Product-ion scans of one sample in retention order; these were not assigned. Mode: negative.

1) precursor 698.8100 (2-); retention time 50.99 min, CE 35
strong (>30%): 675.371 1351.570 654.433
medium (5-30%): 1352.730 645.331 1291.562
weak (<5%): 615.366 624.358

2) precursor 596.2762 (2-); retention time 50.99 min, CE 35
strong (>30%): 573.360

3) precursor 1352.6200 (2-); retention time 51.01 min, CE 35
strong (>30%): 1309.538 1205.545 1964.443 1310.630 1291.441 1247.512
medium (5-30%): 1187.573 1206.537 1292.575 967.577 1333.501 1248.578 1043.538 1188.549 877.497 1393.344 949.464 1025.497 1289.470 925.529 1009.327 1044.574

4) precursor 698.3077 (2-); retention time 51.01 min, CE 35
strong (>30%): 675.333 1351.555 654.414
medium (5-30%): 645.283 1352.605 1291.537
weak (<5%): 624.421

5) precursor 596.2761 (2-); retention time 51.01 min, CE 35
strong (>30%): 573.329

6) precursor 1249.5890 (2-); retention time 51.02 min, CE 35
strong (>30%): 1147.574 1351.573
medium (5-30%): 1309.612 1189.492 1352.540 1148.676 1085.494 1310.701
weak (<5%): 1190.554

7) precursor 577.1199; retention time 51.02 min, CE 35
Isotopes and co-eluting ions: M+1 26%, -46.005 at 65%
strong (>30%): 532.361 533.442
medium (5-30%): 517.034 558.254 383.016 235.010 408.918 261.133 559.251 193.040 401.019 349.191 433.128 365.054 515.465 339.036 278.993
weak (<5%): 323.085 514.473 217.062 167.028 476.281

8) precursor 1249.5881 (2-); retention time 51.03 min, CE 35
strong (>30%): 1147.567 1351.516 1309.542
medium (5-30%): 1189.500 1085.491 1148.533 1352.629
weak (<5%): 1310.675 1043.505

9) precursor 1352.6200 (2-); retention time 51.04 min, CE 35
strong (>30%): 1309.540 1205.564 1291.470 1310.606 1247.508 1187.503 1206.545
medium (5-30%): 1292.630 1333.462 1248.636 1188.503 967.529 1289.545 1025.584 1043.493 835.490 1393.474 877.475 949.468 1334.602 1189.630 1044.608

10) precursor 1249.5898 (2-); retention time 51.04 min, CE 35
strong (>30%): 1147.576 1351.549 1148.542 1352.552
medium (5-30%): 1309.605 1189.536 1310.661 1085.462
weak (<5%): 1190.441 1086.598

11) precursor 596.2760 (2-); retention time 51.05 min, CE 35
strong (>30%): 573.337

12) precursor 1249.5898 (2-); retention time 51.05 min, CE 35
strong (>30%): 1147.545 1351.585 1309.602 1189.605
medium (5-30%): 1206.523 1085.460 1188.583 1230.511 1207.462
weak (<5%): 1059.824 1102.674 984.646 1187.281 1042.430

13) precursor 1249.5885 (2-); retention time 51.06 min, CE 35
strong (>30%): 1147.533 1351.557 1309.541
medium (5-30%): 1189.471 1148.579 1085.442 1352.604 1310.670
weak (<5%): 1190.517

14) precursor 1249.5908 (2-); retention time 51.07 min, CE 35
strong (>30%): 1351.474 1147.435 1309.682 1206.495 1188.391 1982.293 1207.517
medium (5-30%): 1189.266 1230.722 1204.649 1219.752 1231.515 1044.659 1068.519 916.945 1025.303 587.907 1085.604 891.992 984.372 1059.721 1149.046

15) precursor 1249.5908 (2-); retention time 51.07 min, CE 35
strong (>30%): 1147.605 1351.543 1352.569 1148.568
medium (5-30%): 1309.575 1189.484 1310.615 1085.465 1190.612

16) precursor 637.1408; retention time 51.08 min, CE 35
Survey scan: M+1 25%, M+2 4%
strong (>30%): 412.947 577.000 291.089 197.069
medium (5-30%): 438.999 265.117 532.970 618.337 223.137 379.116 619.300 369.135 430.910 593.451 394.997 247.019 309.011 204.962 601.432 371.131 584.078 237.052

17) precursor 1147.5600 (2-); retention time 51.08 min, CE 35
strong (>30%): 967.502 925.463 763.531 881.543
medium (5-30%): 1043.620 605.500 719.517 1105.641 1087.545 587.496 985.517 473.432 849.485 631.549 749.531 943.558 899.675 767.506 907.453 791.390 541.542 809.653

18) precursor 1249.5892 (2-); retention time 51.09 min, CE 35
strong (>30%): 1147.410 1351.521 1309.660 1188.414 749.511 1043.596 1106.233
medium (5-30%): 1189.850 984.620 1206.375 942.667 1207.725 1231.781 1060.721 1061.661 1031.859 879.715 966.399 1085.210 1086.301 835.394 586.375

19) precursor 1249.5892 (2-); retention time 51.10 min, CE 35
strong (>30%): 1147.532 1351.580 1352.551 1148.582
medium (5-30%): 1309.633 1189.480 1310.601 1085.484 1190.510

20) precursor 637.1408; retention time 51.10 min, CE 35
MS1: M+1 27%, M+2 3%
strong (>30%): 618.361 627.361
medium (5-30%): 619.392 601.343 413.283 606.335 592.242 614.585 457.518 574.558 521.602 475.397 486.788 409.462 552.678 602.545 593.398 536.353 196.959 600.512 607.557 524.435

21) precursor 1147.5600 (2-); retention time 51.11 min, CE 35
strong (>30%): 967.558 925.506 881.444 1043.414
medium (5-30%): 763.467 1995.617 605.579 719.550 899.512 767.582 1105.681 587.441 849.506 1087.528 473.450 985.448 1129.502 863.427 631.541 1061.522 1025.510 749.554

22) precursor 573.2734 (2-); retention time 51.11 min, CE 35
strong (>30%): 552.375 543.431 471.424
medium (5-30%): 553.021 1087.544 943.641 811.492
weak (<5%): 492.437 1088.595 944.764 925.531

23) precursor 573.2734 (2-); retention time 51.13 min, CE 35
strong (>30%): 552.409 543.415 471.351
medium (5-30%): 943.457 811.509 1087.570
weak (<5%): 471.995 492.336 925.617 1088.569

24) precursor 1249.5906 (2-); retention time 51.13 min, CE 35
strong (>30%): 1147.579 1352.580 1148.564 1351.628
medium (5-30%): 1310.614 1309.601 1149.518 1353.565 1189.495 1190.501 1086.523 1311.632 1085.455
weak (<5%): 1191.501

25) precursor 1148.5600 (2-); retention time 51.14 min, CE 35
strong (>30%): 967.474 925.536 968.483 1043.503 763.500 881.527
medium (5-30%): 926.495 719.493 1087.532 1105.594 605.561 587.605 1044.484 473.393 985.605 767.590 1061.514 749.399 882.664 900.429 1088.460 720.608

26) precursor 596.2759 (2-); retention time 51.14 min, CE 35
strong (>30%): 573.574

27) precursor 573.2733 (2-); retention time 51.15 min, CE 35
strong (>30%): 552.407 543.328 471.376
medium (5-30%): 943.526 1087.556 543.984 811.547
weak (<5%): 925.332

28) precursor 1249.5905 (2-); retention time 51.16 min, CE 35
strong (>30%): 1147.581 1148.601 1352.550 1351.605
medium (5-30%): 1310.605 1353.582 1309.612 1149.591 1190.547 1189.518 1311.646 1086.553 1085.477
weak (<5%): 1191.606

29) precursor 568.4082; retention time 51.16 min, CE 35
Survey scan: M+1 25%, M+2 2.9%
strong (>30%): 242.182 228.137 524.600
medium (5-30%): 341.312 393.449 342.327 455.438 243.279 356.430
weak (<5%): 312.306 225.245 550.529 211.112 437.472 208.091

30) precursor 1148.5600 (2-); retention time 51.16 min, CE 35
strong (>30%): 967.503 925.494 968.522 763.442 881.484 719.472
medium (5-30%): 1043.510 926.580 882.562 605.470 1105.503 1088.532 1087.471 764.452 899.469 985.535 767.554 1044.485 473.433 1061.532 1106.524 587.508

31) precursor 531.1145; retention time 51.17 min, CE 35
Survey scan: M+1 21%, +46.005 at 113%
strong (>30%): 269.043 431.199

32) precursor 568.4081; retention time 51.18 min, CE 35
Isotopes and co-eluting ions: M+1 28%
strong (>30%): 228.276 242.185 524.600
medium (5-30%): 341.317 323.287 393.456 243.278 455.368 342.388
weak (<5%): 312.301 550.402

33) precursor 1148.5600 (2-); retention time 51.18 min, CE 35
strong (>30%): 967.500 925.443 968.533 763.507 926.502 1043.473
medium (5-30%): 881.463 1105.475 719.535 767.460 605.466 882.536 764.416 1044.566 1087.542 473.443 1106.567 899.541 587.524 1025.516 943.516 606.345

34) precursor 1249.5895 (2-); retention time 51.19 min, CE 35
strong (>30%): 1147.595 1148.561 1351.689 1352.603
medium (5-30%): 1353.582 1310.585 1309.622 1149.619 1190.504 1189.427 1085.537 1086.486
weak (<5%): 1311.590

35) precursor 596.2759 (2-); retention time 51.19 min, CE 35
strong (>30%): 573.549

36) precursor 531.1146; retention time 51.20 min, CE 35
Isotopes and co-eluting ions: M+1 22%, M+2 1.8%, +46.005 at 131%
strong (>30%): 269.087 431.134

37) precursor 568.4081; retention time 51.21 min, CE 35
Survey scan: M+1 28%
strong (>30%): 228.235 242.158
medium (5-30%): 341.295 524.659 243.224 455.448 323.356 356.387 342.353
weak (<5%): 524.023 550.050 312.318

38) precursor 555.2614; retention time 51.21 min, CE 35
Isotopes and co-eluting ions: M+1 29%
strong (>30%): 261.157
medium (5-30%): 347.247 293.238 276.206
weak (<5%): 201.097 391.256 390.283 408.428

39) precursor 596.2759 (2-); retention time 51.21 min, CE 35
strong (>30%): 573.515

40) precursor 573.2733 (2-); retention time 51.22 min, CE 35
strong (>30%): 552.473 543.516 471.489
medium (5-30%): 943.563 1087.583 811.445
weak (<5%): 925.583 944.665 492.414 504.223

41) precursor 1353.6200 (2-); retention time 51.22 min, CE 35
strong (>30%): 1310.568 1206.557 1292.578
medium (5-30%): 1248.558 1311.653 1188.632 1334.576 1293.589 1309.662 1207.633 1044.533 1187.939 1205.504 836.492 1026.535 926.567 1247.697 968.498 1249.553 1010.465 1189.623 1291.655

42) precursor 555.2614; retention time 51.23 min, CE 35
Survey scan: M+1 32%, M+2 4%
strong (>30%): 261.164
medium (5-30%): 347.208 293.178 201.116 391.249
weak (<5%): 276.226 408.403

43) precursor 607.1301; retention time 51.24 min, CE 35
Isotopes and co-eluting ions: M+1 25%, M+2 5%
strong (>30%): 546.946 413.014 261.186 265.149 197.058 409.046 588.401
medium (5-30%): 217.095 431.048 308.991 365.062 576.476 193.078 562.449 368.996 574.243 597.495 589.310 563.325 233.210 503.113 349.154

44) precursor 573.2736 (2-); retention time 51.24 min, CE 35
strong (>30%): 552.508 543.463 471.460
medium (5-30%): 943.538 811.530 1087.497
weak (<5%): 1088.538 492.424 944.663

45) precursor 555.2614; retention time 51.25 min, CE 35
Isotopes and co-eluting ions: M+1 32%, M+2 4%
strong (>30%): 261.155
medium (5-30%): 347.153 262.157 293.182 276.122 348.259
weak (<5%): 200.997 391.258 390.254 408.331

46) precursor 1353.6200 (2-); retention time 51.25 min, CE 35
strong (>30%): 1310.616 1206.584 1292.622 1188.552
medium (5-30%): 1334.477 1248.518 1311.578 1309.749 1044.526 1205.755 1026.555 968.470 1293.618 1291.811 950.494 1247.864 1207.623 836.483 926.546 878.470 1189.641 1190.676

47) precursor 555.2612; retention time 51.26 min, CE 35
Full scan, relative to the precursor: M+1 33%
strong (>30%): 261.106
medium (5-30%): 347.232 293.191 276.134 391.323
weak (<5%): 201.051 390.125 408.410

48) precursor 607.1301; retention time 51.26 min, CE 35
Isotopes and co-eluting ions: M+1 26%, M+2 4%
strong (>30%): 546.958 412.888 261.110 265.097 408.978 197.052
medium (5-30%): 365.072 309.128 368.974 431.038 597.539 217.190 502.957 588.458 562.473 353.139 349.159 192.988 574.444 305.084 233.196 202.128

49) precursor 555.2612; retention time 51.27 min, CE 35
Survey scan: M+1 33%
strong (>30%): 261.159
medium (5-30%): 347.218 262.238 293.124 201.046 276.188
weak (<5%): 391.356 348.265 408.275 390.311

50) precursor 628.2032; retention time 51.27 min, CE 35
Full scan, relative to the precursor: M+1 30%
strong (>30%): 212.123
medium (5-30%): 253.048 610.259 584.473 583.414 609.329

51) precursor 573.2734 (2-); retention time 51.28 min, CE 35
strong (>30%): 552.528 543.464 471.503
medium (5-30%): 943.518 1087.513 492.473 811.566
weak (<5%): 553.419 1088.596 944.496 925.421

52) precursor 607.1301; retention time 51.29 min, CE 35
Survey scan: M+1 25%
strong (>30%): 546.973 413.064 261.163 265.177 408.951 196.988
medium (5-30%): 431.191 562.373 217.070 369.064 588.415 597.705 308.978 502.989 365.095 193.050 349.113 353.136 237.098 202.094 574.244 305.116

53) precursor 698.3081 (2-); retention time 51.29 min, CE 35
strong (>30%): 1351.685 675.322 679.470 654.520 680.442 653.363
medium (5-30%): 1291.698 615.417 1350.988 636.482 645.303 635.307
weak (<5%): 626.170 667.517 566.395 469.461 624.455 661.461 666.744 676.187 688.946 341.712

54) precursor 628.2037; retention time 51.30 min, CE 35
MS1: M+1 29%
strong (>30%): 212.039
medium (5-30%): 253.032 584.488 610.300
weak (<5%): 609.370 583.373 455.493

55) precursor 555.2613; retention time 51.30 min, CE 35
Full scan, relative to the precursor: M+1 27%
strong (>30%): 261.137
medium (5-30%): 347.206 262.180 293.175 276.191 391.238 408.229
weak (<5%): 201.144 348.248

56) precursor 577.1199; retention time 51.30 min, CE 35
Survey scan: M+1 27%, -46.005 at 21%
strong (>30%): 327.243 533.472 560.342 559.430
medium (5-30%): 547.273 548.449 267.126 515.342 541.326 429.338 291.242 462.401 568.695 239.212 365.085 394.216 448.408 490.346 384.170 534.544 170.196 252.303

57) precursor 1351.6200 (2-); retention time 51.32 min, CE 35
strong (>30%): 1205.503 1309.712 1291.548 1247.446 1187.608
medium (5-30%): 1333.408 835.448 1309.024 967.580 1939.407 1043.489 1025.484 949.368 925.395 1189.602 881.527 1009.454
weak (<5%): 877.420 991.358 817.391 791.487 673.421

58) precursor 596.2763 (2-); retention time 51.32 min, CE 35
strong (>30%): 573.394
medium (5-30%): 551.569 578.226 552.456 577.307
weak (<5%): 241.205 547.120 434.581 277.202 543.376 433.322

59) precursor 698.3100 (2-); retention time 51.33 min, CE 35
strong (>30%): 1351.537 675.330 654.297
medium (5-30%): 679.433 653.349 674.676 680.522 645.346 1291.508
weak (<5%): 615.431 624.305

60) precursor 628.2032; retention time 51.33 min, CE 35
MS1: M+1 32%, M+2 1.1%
strong (>30%): 212.091
medium (5-30%): 253.171 609.500 584.456
weak (<5%): 610.494 583.461 540.243

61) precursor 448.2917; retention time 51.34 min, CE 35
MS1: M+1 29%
strong (>30%): 404.362

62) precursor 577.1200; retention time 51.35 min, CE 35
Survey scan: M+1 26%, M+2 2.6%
strong (>30%): 516.978 383.047 409.047 261.116
medium (5-30%): 235.052 365.034 278.994 193.092 401.149 339.004 532.374 217.083 305.066 207.122 559.266 349.127 558.256 472.942 341.099 167.089 323.084 233.049

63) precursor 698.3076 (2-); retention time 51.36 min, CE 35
strong (>30%): 1351.690 675.277 654.394 679.396
medium (5-30%): 680.399 653.442 645.326 1351.064
weak (<5%): 1291.489 667.490 624.538 447.310

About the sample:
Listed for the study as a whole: food metagenome, blank sample
Instrument: LTQ-FT (Thermo Fisher Scientific)
Sample: organism: food metagenome; food: Natto
Data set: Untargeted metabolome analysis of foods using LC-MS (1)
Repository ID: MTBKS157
